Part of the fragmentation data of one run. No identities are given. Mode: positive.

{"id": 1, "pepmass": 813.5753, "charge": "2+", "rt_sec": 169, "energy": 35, "data": [[147.337, 257], [147.347, 205], [147.356, 561], [147.368, 238], [147.377, 209], [147.386, 180], [155.100, 170], [173.455, 369], [173.464, 800], [175.097, 341], [177.112, 999], [178.116, 248], [184.074, 388], [198.125, 195], [204.227, 171], [207.639, 163], [221.139, 523], [222.389, 165], [239.149, 178], [284.846, 171], [309.191, 186], [341.343, 290], [359.684, 204], [363.674, 183], [385.369, 330], [399.232, 182], [419.523, 182], [467.340, 271], [806.065, 447], [815.076, 602], [815.566, 776], [1155.989, 226], [1303.935, 188], [1314.389, 193], [1346.961, 300], [1590.126, 225]]}

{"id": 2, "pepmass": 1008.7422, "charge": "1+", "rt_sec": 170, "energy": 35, "data": [[105.070, 626], [107.086, 606], [109.101, 656], [117.091, 491], [119.085, 481], [121.102, 466], [133.086, 624], [147.117, 608], [161.133, 665], [177.113, 762], [275.203, 820], [293.212, 999], [324.897, 647], [334.112, 706], [386.305, 614], [434.292, 675], [463.285, 652], [505.353, 728], [587.823, 682], [697.706, 671]]}

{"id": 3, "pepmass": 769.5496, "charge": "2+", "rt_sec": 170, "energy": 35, "data": [[131.070, 72], [133.086, 999], [161.117, 66], [173.455, 140], [173.464, 250], [175.097, 63], [177.112, 524], [199.126, 103], [221.139, 262], [229.652, 51], [243.152, 71], [265.165, 86], [297.317, 48], [309.191, 80], [341.342, 156], [353.219, 84], [385.370, 113], [761.035, 83], [761.537, 185], [769.547, 247], [960.598, 53], [961.597, 52], [1048.650, 71], [1080.795, 51], [1081.807, 52], [1092.679, 78], [1124.831, 57], [1137.707, 49], [1168.853, 80], [1169.851, 64], [1212.877, 93], [1213.885, 66], [1256.903, 75], [1257.907, 71], [1300.931, 76], [1301.935, 60]]}

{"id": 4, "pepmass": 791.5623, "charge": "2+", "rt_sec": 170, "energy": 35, "data": [[133.086, 999], [155.099, 61], [161.118, 72], [173.455, 218], [173.464, 382], [175.097, 112], [177.112, 445], [184.073, 50], [199.126, 89], [221.139, 260], [243.152, 72], [283.176, 50], [309.191, 78], [341.342, 200], [353.219, 118], [355.233, 48], [355.795, 62], [385.369, 184], [397.245, 63], [511.999, 48], [774.568, 56], [783.552, 105], [791.569, 310], [828.518, 71], [899.547, 58], [917.566, 51], [1005.619, 55], [1048.653, 50], [1081.815, 50], [1092.685, 65], [1168.842, 79], [1212.875, 65], [1213.887, 69], [1256.906, 69], [1301.937, 103], [1344.970, 51]]}

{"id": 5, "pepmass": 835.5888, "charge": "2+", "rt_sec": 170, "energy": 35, "data": [[141.597, 145], [147.339, 213], [147.349, 214], [147.359, 444], [147.369, 171], [147.379, 123], [156.496, 121], [168.949, 126], [173.459, 999], [175.097, 153], [177.112, 449], [178.116, 160], [183.746, 122], [184.073, 494], [187.458, 116], [199.126, 167], [218.661, 130], [221.139, 284], [259.207, 120], [277.216, 162], [293.212, 178], [296.651, 131], [313.309, 140], [328.206, 121], [341.343, 130], [398.100, 150], [481.014, 151], [505.353, 211], [521.348, 334], [629.476, 144], [783.578, 515], [1041.532, 173], [1345.258, 151], [1397.913, 188]]}

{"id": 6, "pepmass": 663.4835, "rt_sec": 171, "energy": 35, "data": [[116.924, 15], [123.044, 17], [132.930, 17], [143.001, 17], [165.794, 17], [193.817, 16], [205.222, 16], [336.211, 21], [353.232, 34], [353.438, 15], [383.144, 41], [409.260, 17], [439.206, 58], [495.270, 103], [533.345, 19], [551.332, 74], [607.394, 53], [628.468, 34], [663.481, 999]]}

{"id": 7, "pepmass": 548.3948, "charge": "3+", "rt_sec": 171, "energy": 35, "data": [[137.022, 82], [173.454, 355], [173.463, 999], [177.112, 378], [183.350, 84], [194.951, 87], [221.139, 245], [251.666, 114], [277.219, 99], [283.176, 145], [309.190, 106], [353.217, 118], [385.372, 110], [548.393, 270], [846.153, 132], [904.874, 108], [1046.442, 118]]}

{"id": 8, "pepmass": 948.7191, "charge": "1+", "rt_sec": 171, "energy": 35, "data": [[95.981, 346], [112.996, 480], [116.945, 422], [130.133, 458], [133.086, 999], [134.963, 469], [144.965, 529], [188.125, 595], [210.036, 687], [509.154, 683]]}

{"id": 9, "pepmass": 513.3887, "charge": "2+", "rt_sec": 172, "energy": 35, "data": [[122.790, 99], [127.708, 81], [133.086, 999], [134.090, 89], [134.134, 92], [136.894, 97], [147.308, 107], [147.327, 101], [147.336, 113], [147.346, 97], [147.356, 308], [147.365, 192], [147.376, 112], [165.880, 97], [173.463, 739], [175.340, 99], [176.421, 105], [176.679, 91], [177.112, 568], [182.469, 125], [199.125, 192], [221.139, 233], [309.631, 124], [328.204, 143], [384.237, 204], [448.378, 131], [591.358, 148], [594.416, 117], [808.948, 129]]}

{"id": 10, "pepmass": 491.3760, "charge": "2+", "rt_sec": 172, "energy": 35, "data": [[97.101, 53], [102.068, 45], [117.091, 83], [124.081, 60], [133.086, 999], [134.089, 73], [173.457, 295], [173.466, 108], [177.113, 511], [191.394, 45], [199.126, 218], [220.247, 46], [221.139, 333], [221.640, 51], [243.152, 66], [265.166, 47], [283.176, 109], [301.685, 51], [309.191, 55], [313.310, 96], [353.218, 95], [362.224, 247], [362.726, 111], [397.245, 56], [427.464, 45], [444.538, 46], [452.795, 45], [459.281, 103], [491.374, 67], [503.307, 145], [520.333, 52], [547.334, 187], [591.361, 214], [635.384, 89], [679.417, 49], [744.591, 59]]}

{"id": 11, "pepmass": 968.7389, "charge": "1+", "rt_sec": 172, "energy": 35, "data": [[109.101, 412], [113.914, 412], [155.084, 572], [171.839, 545], [284.091, 672], [448.432, 709], [881.570, 999], [912.062, 968]]}

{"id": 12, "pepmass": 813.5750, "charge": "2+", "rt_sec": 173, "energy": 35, "data": [[138.187, 102], [154.124, 103], [169.697, 116], [173.459, 999], [174.438, 108], [177.112, 743], [190.285, 107], [199.126, 241], [205.548, 101], [221.139, 301], [222.108, 104], [229.652, 176], [230.913, 136], [239.148, 132], [253.594, 102], [265.165, 195], [279.049, 119], [288.557, 119], [341.343, 219], [345.094, 122], [353.219, 169], [383.961, 143], [385.368, 166], [397.246, 173], [428.098, 111], [729.084, 129], [805.069, 142], [805.562, 260], [813.570, 552], [901.168, 136], [915.480, 151], [1004.620, 164], [1048.652, 165], [1212.870, 147], [1213.882, 179], [1300.924, 151]]}

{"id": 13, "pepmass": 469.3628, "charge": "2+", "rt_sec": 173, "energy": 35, "data": [[97.101, 48], [102.068, 95], [117.091, 59], [124.081, 52], [133.086, 999], [134.089, 93], [147.348, 77], [147.358, 141], [147.368, 58], [173.461, 324], [177.112, 493], [178.116, 48], [199.126, 169], [221.139, 240], [250.518, 51], [265.165, 79], [283.176, 278], [284.179, 244], [309.191, 64], [313.312, 72], [327.201, 63], [340.210, 253], [340.713, 71], [367.122, 52], [415.255, 78], [425.189, 50], [442.079, 50], [452.369, 157], [459.281, 87], [488.834, 54], [503.307, 121], [547.333, 135], [591.361, 99], [608.130, 49], [608.392, 53], [828.309, 47]]}

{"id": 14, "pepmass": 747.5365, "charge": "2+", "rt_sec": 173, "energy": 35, "data": [[131.070, 85], [133.086, 999], [134.090, 64], [173.455, 159], [173.465, 152], [175.097, 56], [177.112, 491], [199.126, 105], [221.139, 321], [265.165, 74], [309.192, 74], [341.343, 151], [353.219, 89], [385.369, 97], [397.245, 59], [516.344, 49], [730.539, 61], [739.021, 69], [739.523, 110], [747.543, 182], [872.539, 54], [916.568, 93], [960.594, 123], [1004.622, 65], [1005.625, 46], [1031.627, 50], [1048.652, 48], [1080.793, 46], [1081.803, 64], [1092.676, 52], [1124.826, 70], [1168.844, 56], [1169.857, 53], [1212.871, 70], [1256.903, 87], [1257.906, 82]]}

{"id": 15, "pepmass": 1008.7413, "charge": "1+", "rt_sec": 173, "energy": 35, "data": [[126.170, 531], [133.086, 854], [145.107, 634], [146.809, 719], [150.808, 534], [162.804, 701], [194.951, 665], [247.233, 710], [293.211, 979], [325.781, 691], [434.660, 852], [450.225, 851], [478.039, 805], [486.451, 742], [494.108, 833], [613.244, 843], [630.484, 800], [678.512, 899], [684.677, 792], [711.666, 999], [946.223, 872]]}

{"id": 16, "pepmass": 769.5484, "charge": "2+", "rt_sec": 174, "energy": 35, "data": [[131.070, 143], [133.086, 959], [173.459, 999], [175.097, 111], [177.112, 526], [199.126, 176], [207.639, 102], [221.139, 458], [229.652, 144], [243.152, 186], [265.165, 106], [309.192, 112], [341.342, 312], [353.218, 151], [385.370, 96], [386.373, 135], [397.245, 111], [581.676, 91], [634.897, 90], [761.039, 110], [761.536, 292], [769.549, 229], [872.543, 108], [960.595, 139], [1032.652, 94], [1049.650, 112], [1080.798, 133], [1093.682, 108], [1125.820, 120], [1137.720, 91], [1212.879, 104], [1213.885, 106], [1256.900, 130], [1257.906, 90], [1300.937, 149], [1344.958, 93]]}

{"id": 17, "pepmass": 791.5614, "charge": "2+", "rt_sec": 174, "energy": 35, "data": [[133.086, 999], [134.090, 66], [140.788, 74], [151.934, 72], [172.259, 84], [173.458, 833], [177.112, 539], [181.644, 78], [182.672, 78], [184.074, 93], [198.509, 72], [207.639, 82], [208.829, 92], [221.139, 370], [221.640, 89], [229.653, 122], [262.623, 75], [274.988, 87], [283.175, 100], [309.193, 118], [341.342, 240], [353.219, 131], [377.805, 125], [385.370, 174], [533.973, 105], [566.087, 92], [678.343, 102], [783.050, 128], [783.550, 154], [1004.621, 103], [1389.981, 123]]}

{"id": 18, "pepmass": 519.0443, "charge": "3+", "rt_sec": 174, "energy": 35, "data": [[133.086, 999], [140.981, 80], [145.940, 65], [149.793, 67], [157.204, 61], [159.078, 61], [161.650, 68], [166.258, 68], [168.407, 63], [173.459, 927], [177.112, 361], [181.471, 65], [197.652, 70], [199.126, 261], [221.139, 162], [230.746, 83], [242.096, 72], [265.165, 132], [277.009, 73], [283.176, 78], [371.229, 108], [522.172, 79], [547.333, 94], [736.364, 112], [853.904, 82], [909.757, 88], [1174.234, 86], [1477.269, 99], [1522.495, 87], [1549.009, 86]]}

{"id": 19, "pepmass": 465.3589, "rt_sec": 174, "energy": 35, "data": [[67.054, 319], [70.065, 354], [72.959, 180], [104.095, 170], [109.101, 399], [121.102, 199], [128.944, 209], [134.866, 191], [410.786, 215], [461.193, 231], [465.359, 999]]}

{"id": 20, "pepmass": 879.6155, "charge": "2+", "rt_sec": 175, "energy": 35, "data": [[173.454, 33], [173.463, 176], [881.618, 999], [1633.750, 22]]}

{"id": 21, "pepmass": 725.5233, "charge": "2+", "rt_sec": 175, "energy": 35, "data": [[124.081, 53], [131.071, 87], [133.086, 999], [173.462, 260], [175.097, 55], [177.113, 516], [199.125, 144], [221.139, 227], [229.652, 66], [243.152, 75], [265.165, 98], [283.175, 49], [309.191, 75], [341.343, 155], [353.217, 54], [355.794, 71], [385.369, 148], [397.244, 64], [717.010, 88], [717.509, 134], [725.522, 123], [872.544, 76], [873.546, 63], [899.544, 70], [916.568, 70], [943.569, 50], [944.583, 55], [960.594, 66], [1004.625, 97], [1048.648, 100], [1081.804, 51], [1092.677, 69], [1124.824, 96], [1169.868, 56], [1212.876, 61], [1257.909, 61]]}

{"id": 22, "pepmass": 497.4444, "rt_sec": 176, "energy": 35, "data": [[70.065, 992], [71.086, 470], [86.096, 613], [89.060, 931], [103.039, 632], [133.086, 751], [134.090, 259], [177.112, 643], [184.074, 515], [242.221, 401], [283.176, 476], [284.179, 567], [316.922, 337], [324.099, 272], [327.041, 282], [336.291, 999]]}

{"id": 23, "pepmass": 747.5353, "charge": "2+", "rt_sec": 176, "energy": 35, "data": [[131.071, 79], [133.018, 44], [133.086, 999], [155.100, 49], [161.118, 51], [173.459, 802], [177.112, 485], [181.699, 48], [185.945, 54], [199.125, 110], [204.409, 56], [221.139, 361], [243.152, 66], [259.597, 55], [290.474, 64], [297.316, 70], [341.342, 121], [353.218, 121], [385.370, 186], [397.247, 104], [420.088, 77], [437.659, 64], [535.461, 64], [739.523, 112], [747.542, 235], [872.542, 72], [960.595, 99], [961.600, 96], [1067.754, 75], [1125.833, 96], [1213.878, 80]]}

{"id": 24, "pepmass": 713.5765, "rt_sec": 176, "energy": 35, "data": [[81.070, 772], [95.086, 509], [107.086, 406], [119.086, 369], [125.097, 453], [139.112, 402], [170.080, 340], [170.119, 999], [227.129, 514], [299.277, 412], [333.971, 407], [351.255, 504], [358.804, 389], [397.093, 456], [493.860, 377], [616.507, 483], [632.504, 537], [650.506, 424], [678.470, 429], [680.801, 437]]}

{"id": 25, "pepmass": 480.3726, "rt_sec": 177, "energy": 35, "data": [[71.086, 741], [74.000, 376], [89.060, 999], [108.027, 360], [133.086, 420], [134.175, 339], [135.036, 350], [149.024, 557], [239.150, 732], [248.014, 331], [394.849, 409], [417.336, 407], [435.368, 627], [466.140, 393]]}

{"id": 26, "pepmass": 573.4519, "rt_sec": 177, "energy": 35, "data": [[89.060, 999], [108.106, 343], [124.119, 346], [133.086, 492], [135.158, 374], [140.002, 411], [198.221, 354], [219.864, 385], [252.814, 497], [272.044, 383], [313.763, 426], [510.409, 810]]}

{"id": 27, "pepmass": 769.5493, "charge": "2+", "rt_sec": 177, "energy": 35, "data": [[133.086, 999], [147.336, 80], [147.345, 94], [147.355, 179], [147.365, 88], [147.375, 89], [161.117, 64], [169.480, 59], [173.456, 289], [173.466, 158], [174.243, 62], [175.097, 97], [177.113, 398], [199.126, 96], [199.855, 64], [221.139, 249], [243.152, 125], [265.164, 89], [309.193, 105], [327.201, 85], [341.343, 114], [385.370, 121], [397.243, 79], [512.980, 60], [699.614, 69], [761.541, 111], [769.553, 249], [805.998, 68], [850.234, 79], [916.570, 108], [960.602, 79], [1168.851, 83], [1300.931, 94], [1301.940, 80], [1345.971, 86], [1388.998, 78]]}

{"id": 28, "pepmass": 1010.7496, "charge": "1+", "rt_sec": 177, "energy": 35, "data": [[107.086, 447], [109.101, 673], [115.077, 376], [119.086, 490], [121.101, 430], [142.819, 455], [145.101, 369], [171.866, 446], [277.217, 999], [293.213, 626], [324.242, 574], [386.788, 615], [596.815, 553], [629.483, 520], [1010.757, 793]]}

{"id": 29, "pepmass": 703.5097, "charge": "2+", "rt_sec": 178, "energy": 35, "data": [[131.071, 78], [133.086, 999], [134.089, 59], [173.454, 127], [173.464, 304], [175.097, 51], [177.113, 518], [184.074, 70], [199.126, 119], [207.639, 50], [221.139, 183], [229.653, 77], [243.152, 80], [251.665, 103], [265.166, 68], [309.191, 90], [341.342, 163], [353.219, 57], [385.369, 70], [568.858, 55], [694.994, 72], [703.511, 49], [723.434, 51], [784.493, 51], [811.492, 51], [828.515, 72], [872.538, 60], [916.571, 90], [960.598, 83], [961.604, 75], [1080.796, 70], [1081.799, 80], [1124.825, 57], [1168.848, 97], [1212.879, 58], [1213.879, 83]]}

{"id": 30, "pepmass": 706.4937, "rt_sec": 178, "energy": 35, "data": [[87.045, 397], [89.060, 960], [93.076, 347], [124.853, 317], [133.087, 999], [177.114, 508], [184.074, 502], [457.528, 435], [643.461, 428]]}

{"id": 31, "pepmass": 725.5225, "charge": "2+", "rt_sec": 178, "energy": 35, "data": [[128.278, 54], [131.071, 74], [132.390, 59], [133.086, 866], [133.565, 54], [134.089, 76], [173.462, 999], [175.097, 84], [177.113, 402], [193.097, 65], [209.681, 91], [221.139, 231], [258.913, 73], [259.574, 79], [303.254, 81], [309.191, 85], [401.390, 73], [465.617, 86], [631.924, 85], [687.860, 101], [725.521, 192], [1248.261, 95]]}

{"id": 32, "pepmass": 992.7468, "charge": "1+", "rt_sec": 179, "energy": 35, "data": [[109.101, 511], [142.864, 445], [173.845, 562], [253.134, 652], [293.212, 999], [480.025, 619], [603.984, 722], [976.720, 885], [982.271, 711]]}

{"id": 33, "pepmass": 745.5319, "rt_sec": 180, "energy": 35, "data": [[95.085, 488], [107.086, 345], [109.101, 303], [111.006, 273], [132.115, 311], [133.086, 842], [133.121, 389], [157.993, 393], [184.074, 402], [189.113, 499], [196.991, 409], [198.137, 421], [227.128, 999], [228.131, 568], [291.764, 548], [320.329, 468], [440.868, 496], [461.485, 501], [472.262, 743], [484.372, 727], [522.388, 628], [590.354, 638], [710.499, 543]]}

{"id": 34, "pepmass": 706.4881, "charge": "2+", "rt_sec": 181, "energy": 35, "data": [[125.606, 63], [126.334, 54], [127.183, 74], [133.086, 121], [159.984, 64], [173.462, 563], [173.681, 70], [184.074, 121], [202.513, 81], [206.372, 88], [212.651, 97], [305.966, 77], [332.487, 79], [336.625, 99], [372.108, 86], [433.675, 87], [643.459, 229], [706.492, 999], [834.471, 82], [965.542, 94], [1053.600, 126], [1054.599, 115], [1255.417, 98], [1387.467, 92]]}

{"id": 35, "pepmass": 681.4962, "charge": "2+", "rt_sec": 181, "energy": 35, "data": [[133.086, 912], [155.099, 79], [161.118, 112], [173.459, 999], [177.112, 767], [199.126, 165], [221.139, 467], [221.641, 93], [265.166, 124], [283.176, 146], [309.192, 157], [322.381, 77], [327.202, 104], [341.342, 237], [353.217, 123], [385.369, 186], [397.245, 143], [430.620, 82], [460.220, 81], [489.734, 77], [618.552, 79], [672.982, 215], [673.488, 102], [681.492, 173], [784.488, 126], [828.522, 138], [855.518, 125], [872.542, 151], [916.572, 165], [992.747, 108], [1036.772, 148], [1080.802, 188], [1081.809, 160], [1124.824, 159], [1142.304, 84], [1168.850, 165]]}

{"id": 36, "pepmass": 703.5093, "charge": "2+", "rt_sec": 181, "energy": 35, "data": [[125.133, 59], [133.086, 999], [173.461, 759], [175.364, 61], [177.112, 562], [194.287, 60], [199.126, 246], [221.139, 370], [229.651, 62], [243.152, 69], [265.168, 68], [309.191, 104], [341.342, 276], [353.218, 137], [356.296, 78], [385.369, 165], [573.342, 89], [597.060, 76], [630.869, 65], [686.515, 84], [695.501, 142], [740.465, 80], [828.426, 66], [828.513, 107], [832.281, 72], [872.547, 130], [916.573, 179], [917.572, 79], [960.599, 86], [992.742, 74], [1080.801, 118], [1124.823, 173], [1125.832, 107], [1168.850, 97], [1212.876, 111], [1213.893, 72]]}

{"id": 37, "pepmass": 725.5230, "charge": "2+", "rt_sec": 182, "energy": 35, "data": [[131.070, 58], [133.086, 999], [173.462, 675], [177.112, 485], [177.613, 72], [178.115, 65], [199.126, 104], [221.139, 247], [221.640, 49], [230.154, 52], [265.165, 67], [283.176, 71], [297.316, 66], [309.192, 109], [341.342, 145], [353.217, 95], [367.309, 54], [385.370, 93], [386.373, 70], [397.245, 70], [428.958, 52], [717.007, 68], [717.510, 161], [725.524, 100], [872.546, 74], [916.566, 68], [948.724, 72], [960.597, 90], [1004.626, 95], [1124.826, 78], [1125.822, 67], [1168.856, 87], [1169.851, 71], [1212.880, 69], [1213.889, 91], [1437.910, 54]]}

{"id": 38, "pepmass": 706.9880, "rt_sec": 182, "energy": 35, "data": [[89.060, 999], [133.087, 496], [157.100, 535], [180.151, 464], [197.091, 623], [198.769, 486], [218.139, 469], [275.246, 614], [298.262, 510], [330.020, 488], [392.911, 574], [547.403, 506]]}

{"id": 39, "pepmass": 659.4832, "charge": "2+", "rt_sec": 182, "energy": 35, "data": [[117.091, 196], [117.765, 65], [123.931, 54], [131.070, 90], [133.086, 999], [133.712, 66], [134.089, 114], [136.827, 60], [155.099, 74], [161.118, 112], [173.454, 295], [173.464, 671], [177.113, 477], [181.307, 61], [183.836, 67], [184.739, 79], [197.122, 69], [199.125, 101], [200.834, 73], [221.139, 287], [221.761, 82], [241.362, 77], [252.948, 82], [261.306, 89], [265.165, 88], [283.572, 92], [341.343, 136], [353.219, 82], [385.369, 146], [397.246, 113], [683.306, 92], [828.521, 154], [872.539, 117], [1124.822, 125]]}

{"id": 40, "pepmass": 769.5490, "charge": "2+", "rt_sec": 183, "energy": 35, "data": [[133.086, 682], [138.459, 127], [145.873, 140], [163.995, 137], [173.457, 999], [173.466, 251], [177.113, 348], [195.010, 138], [201.384, 130], [221.139, 195], [250.572, 157], [304.300, 174], [349.348, 157], [353.218, 206], [364.080, 160], [402.945, 167], [424.686, 172], [632.571, 172], [662.705, 170], [693.386, 168], [738.699, 184], [769.552, 321], [874.941, 172], [973.441, 209], [996.980, 199]]}

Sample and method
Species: Homo sapiens
Instrument: Obitrap ID-X Tribrid
Method: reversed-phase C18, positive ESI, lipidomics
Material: tibial bone
Decomposition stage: Fresh
Time: 2-10 days (fresh, pre-placement)
Clinical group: deceased body donor
Title: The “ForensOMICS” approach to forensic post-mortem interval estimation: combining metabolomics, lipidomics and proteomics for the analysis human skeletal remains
